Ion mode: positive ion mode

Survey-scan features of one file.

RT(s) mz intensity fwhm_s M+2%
989 596.585 9.4e1 7 -
989 608.589 1.0e2 12 -
991 594.580 1.3e2 65 -
991 650.635 9.1e1 19 -
992 636.617 8.6e1 4 -
992 564.536 1.1e2 17 -
993 324.319 1.8e2 4 -
994 636.624 9.1e1 9 -
995 620.587 1.1e2 3 -
995 618.577 8.9e1 5 -
995 568.568 8.6e1 7 -
998 101.068 1.3e2 70 -
998 622.608 1.0e2 20 -
998 578.552 1.0e2 6 -
999 568.560 9.3e1 18 -
1001 414.260 4.8e2 3 -
1001 391.275 3.6e2 4 -
1001 803.519 2.8e2 3 -
1001 149.019 1.1e2 4 -
1002 596.597 8.9e1 9 -
1003 393.288 4.5e2 4 -
1004 650.635 8.8e1 14 -
1004 646.609 9.1e1 16 -
1006 578.547 1.2e2 9 -
1006 622.601 9.0e1 4 -
1006 596.586 1.0e2 3 -
1007 620.595 1.1e2 12 -
1007 566.550 1.0e2 27 -
1007 590.551 9.1e1 14 -
1007 634.614 8.7e1 3 -
1008 430.905 9.1e1 39 -
1009 618.574 9.6e1 14 -
1009 604.565 9.6e1 20 -
1010 594.580 1.2e2 19 -
1010 564.537 9.9e1 8 -
1011 552.532 1.1e2 18 -
1011 632.594 1.0e2 37 -
1011 550.523 9.1e1 20 -
1012 608.600 1.1e2 4 -
1012 596.593 9.3e1 9 -
1013 636.619 8.7e1 10 -
1014 606.580 1.2e2 31 -
1014 580.563 1.2e2 28 -
1014 634.606 9.8e1 22 -
1014 618.584 9.3e1 13 -
1014 536.152 3.1e2 5 41
1014 393.288 3.1e2 4 -
1014 541.109 1.9e2 5 -
1014 636.628 9.6e1 7 -
1014 662.640 9.4e1 10 -
1015 622.608 1.1e2 11 -
1015 620.591 1.1e2 10 -
1015 550.169 9.1e1 4 -
1015 564.529 9.1e1 4 -
1017 610.601 9.3e1 12 -
1017 632.599 9.0e1 5 -
1019 636.616 8.9e1 3 -
1020 251.175 1.4e2 5 -
1021 697.637 2.6e2 4 19
1021 360.319 2.5e2 6 -
1021 340.526 2.1e2 3 -
1021 678.661 1.9e2 6 -
1021 341.669 1.2e2 3 -
1021 675.656 4.8e3 3 13
1021 338.868 2.1e3 4 -
1021 339.125 1.3e3 2 -
1021 340.020 1.2e3 4 -
1021 321.303 9.5e2 4 -
1021 338.767 8.3e2 3 -
1021 340.772 7.4e2 3 -
1021 406.316 5.3e2 3 10
1021 340.159 4.2e2 3 -
1021 341.291 4.0e2 3 -
1021 340.264 3.9e2 2 -
1021 341.150 3.4e2 2 -
1021 340.917 3.1e2 3 -
1021 338.997 2.9e2 3 -
1021 339.787 2.4e2 4 -
1021 339.505 2.0e2 4 -
1021 303.298 1.3e2 4 -
1021 374.295 9.1e1 4 -
1021 649.633 9.1e1 5 -
1022 339.645 5.6e2 3 -
1022 266.166 2.3e2 5 -
1022 250.168 6.8e2 6 -
1022 312.318 4.8e2 4 -
1022 228.190 2.0e2 5 -
1024 580.567 1.3e2 5 -
1024 568.557 8.8e1 4 -
1025 538.519 9.9e1 4 -
1025 632.593 1.3e2 19 -
1025 590.548 1.3e2 13 -
1026 616.562 1.1e2 30 -
1026 662.642 1.1e2 8 -
1026 638.633 9.9e1 19 -
1027 595.579 9.4e1 10 -
1027 624.620 9.2e1 11 -
1027 618.577 1.4e2 8 -
1027 604.562 1.4e2 58 -
1027 646.604 1.1e2 7 -
1027 660.622 9.6e1 22 -
1027 676.648 9.1e1 2 -
1028 564.531 1.2e2 33 -
1028 619.573 9.2e1 15 -
1028 620.590 1.5e2 27 -
1028 580.568 1.3e2 7 -
1028 674.634 9.1e1 11 -
1029 650.636 1.2e2 46 -
1029 550.518 1.2e2 45 -
1029 536.499 9.0e1 12 -
1029 607.579 9.0e1 22 -
1029 596.593 1.1e2 9 -
1029 548.499 9.3e1 16 -
1029 658.606 9.3e1 9 -
1030 568.566 1.1e2 13 -
1030 576.539 1.1e2 7 -
1030 676.647 9.3e1 2 -
1031 634.609 1.4e2 42 -
1031 582.576 1.3e2 17 -
1031 552.537 1.3e2 19 -
1031 554.549 1.1e2 17 -
1031 630.576 1.0e2 15 -
1031 562.520 1.0e2 15 -
1031 688.645 9.8e1 15 -
1031 621.597 9.7e1 9 -
1031 635.607 9.3e1 13 -
1031 609.592 8.9e1 11 -
1031 226.948 2.0e2 14 -
1031 578.549 1.4e2 59 -
1031 664.647 1.1e2 22 -
1031 593.562 8.7e1 11 -
1032 566.549 1.6e2 23 -
1032 618.578 1.2e2 38 -
1032 610.610 1.2e2 8 -
1032 430.905 1.3e2 10 -
1032 524.504 8.7e1 24 -
1033 652.654 9.5e1 4 -
1033 644.590 9.0e1 10 -
1033 608.592 1.6e2 46 -
1033 649.621 9.0e1 10 -
1034 646.608 1.4e2 23 -
1034 676.659 9.7e1 4 -
1035 606.578 1.6e2 40 -
1035 576.530 1.1e2 16 -
1035 538.522 1.1e2 12 -
1035 624.614 9.8e1 11 -
1036 750.503 2.0e2 7 -
1036 685.418 1.5e3 6 11
1036 708.494 5.7e2 6 -
1036 764.507 4.0e2 7 -
1037 694.479 5.9e2 6 15
1037 742.478 5.6e2 6 14
1037 763.499 4.9e2 6 -
1037 663.438 3.8e2 6 15
1037 580.562 1.3e2 5 -
1037 595.582 9.5e1 15 -
1037 736.526 8.8e1 4 -
1038 747.505 9.6e1 6 -
1040 562.519 9.8e1 9 -
1040 630.576 9.7e1 25 -
1040 596.587 1.1e2 8 -
1040 652.644 9.1e1 5 -
1041 421.320 2.2e2 13 -
1041 648.623 1.4e2 31 -
1041 616.563 1.1e2 21 -
1042 636.624 1.5e2 35 -
1042 610.611 1.1e2 3 -
1043 580.564 1.5e2 31 -
1043 576.533 1.1e2 26 -
1044 662.635 1.2e2 27 -
1044 607.585 8.9e1 11 -
1044 660.621 1.2e2 31 -
1045 644.597 1.1e2 4 -
1045 265.960 9.5e1 8 -
1046 564.537 1.4e2 9 -
1046 552.531 1.2e2 19 -
1047 593.559 8.7e1 12 -
1047 638.623 1.1e2 6 -
1047 633.593 9.8e1 12 -
1049 620.597 1.4e2 5 -
1049 622.608 1.5e2 36 -
1050 632.592 1.2e2 12 -
1050 596.592 1.1e2 11 -
1050 562.515 1.0e2 11 -
1050 595.573 9.5e1 7 -
1050 568.566 1.1e2 18 -
1050 646.603 1.1e2 8 -
1050 664.655 9.7e1 5 -
1050 524.507 9.0e1 8 -
1050 619.578 8.8e1 11 -
1051 594.578 1.6e2 47 -
1051 592.564 1.5e2 46 -
1051 538.517 1.0e2 23 -
1051 676.650 1.0e2 22 -
1051 536.504 1.0e2 32 -
1051 607.574 8.9e1 16 -
1051 524.501 8.8e1 7 -
1052 621.596 9.1e1 3 -
1052 690.665 9.1e1 10 -
1052 685.428 8.5e1 10 -
1052 624.618 1.2e2 21 -
1052 602.537 9.4e1 8 -
1053 593.567 9.0e1 10 -
1053 590.548 1.2e2 29 -
1053 662.644 9.9e1 6 -
1053 540.534 9.6e1 24 -
1054 664.652 1.0e2 9 -
1054 674.643 8.6e1 7 -
1055 616.558 9.0e1 6 -
1056 171.181 1.3e2 4 -
1058 226.946 3.2e2 41 -
1058 430.904 2.4e2 5 -
1058 770.829 1.5e2 7 -
1058 566.875 1.5e2 12 -
1058 362.919 1.4e2 13 -
1058 838.820 1.4e2 8 -
1058 620.592 1.3e2 6 -
1059 467.092 1.9e2 3 -
1059 702.843 1.5e2 5 -
1059 702.850 1.5e2 10 -
1059 498.887 1.3e2 12 -
1059 646.613 9.2e1 3 -
1060 906.788 1.6e2 11 -
1060 634.859 1.5e2 11 -
1060 678.658 9.1e1 10 -
1060 666.652 8.6e1 5 -
1061 430.903 2.3e2 8 -
1062 676.640 9.4e1 7 -
1062 609.584 8.9e1 9 -
1063 622.607 1.4e2 14 -
1063 620.597 1.3e2 11 -
1063 566.550 1.3e2 13 -
1063 664.642 1.0e2 5 -
1064 662.635 9.9e1 11 -
1064 562.511 8.8e1 8 -
1064 619.575 8.5e1 14 -
1064 596.589 1.1e2 10 -
1064 582.576 1.1e2 12 -
1064 662.642 1.1e2 4 -
1064 562.521 9.5e1 6 -
1064 633.592 9.3e1 11 -
1064 538.511 9.3e1 5 -
1064 524.500 8.9e1 10 -
1065 592.558 1.3e2 8 -
1065 648.619 1.3e2 8 -
1065 610.598 1.2e2 8 -
1065 607.571 1.1e2 4 -
1065 536.506 8.6e1 9 -
1065 606.580 1.3e2 5 -
1065 552.532 1.0e2 15 -
1065 602.547 9.9e1 70 -
1065 635.603 8.7e1 9 -
1065 616.557 8.7e1 9 -
1066 632.593 1.2e2 9 -
1066 568.564 9.2e1 10 -
1066 644.590 8.9e1 15 -
1066 630.571 8.8e1 8 -
1067 646.601 1.1e2 4 -
1067 590.539 1.1e2 3 -
1067 624.621 1.0e2 6 -
1067 103.953 9.8e1 6 -
1068 144.977 3.5e2 8 -
1068 146.976 1.8e2 9 -
1069 490.803 7.0e2 2 -
1069 494.797 2.7e2 3 -
1069 486.812 2.5e2 4 -
1069 488.808 1.7e2 4 -
1069 149.950 3.6e2 2 -
1069 184.979 3.5e2 3 -
1069 449.780 2.2e2 3 -
1069 151.948 2.1e2 2 -
1069 303.876 2.0e2 4 -
1069 271.882 9.8e1 3 -
1069 102.505 8.7e1 2 -
1070 182.960 3.0e2 3 -
1070 223.983 1.5e2 4 -
1070 270.882 1.3e2 5 -
1070 421.787 1.2e2 3 -
1071 128.948 2.1e2 16 -
1071 258.875 1.7e2 4 -
1073 241.877 4.9e2 6 -
1073 158.955 4.3e2 3 -
1073 213.886 1.1e2 3 -
1073 172.960 9.1e1 4 -
1073 131.928 1.1e2 4 -
1074 199.973 1.7e2 3 -
1074 275.881 1.6e2 3 -
1075 258.880 1.4e2 24 -
1075 110.014 2.1e2 17 -
1076 130.963 2.5e2 22 -
1076 182.976 1.8e2 6 -
1076 154.983 1.7e2 8 -
1078 111.978 1.0e2 9 -
1079 258.883 8.6e1 5 -
1079 234.941 1.6e2 8 -
1080 154.986 1.7e2 13 -
1080 193.916 1.5e2 15 -
1086 113.958 6.0e2 29 -
1086 141.953 5.5e2 49 -
1091 246.857 1.0e2 13 -
